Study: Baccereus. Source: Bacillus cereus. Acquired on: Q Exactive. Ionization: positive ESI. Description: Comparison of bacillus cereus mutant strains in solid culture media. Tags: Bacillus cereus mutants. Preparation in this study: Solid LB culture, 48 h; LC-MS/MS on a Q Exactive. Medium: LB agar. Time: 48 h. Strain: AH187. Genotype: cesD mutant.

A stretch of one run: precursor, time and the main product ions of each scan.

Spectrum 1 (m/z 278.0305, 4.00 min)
mz: 222.1234; 244.9959; 260.0194; 278.0300
Rel. Int.: 4.7; 10.8; 100.0; 16.5
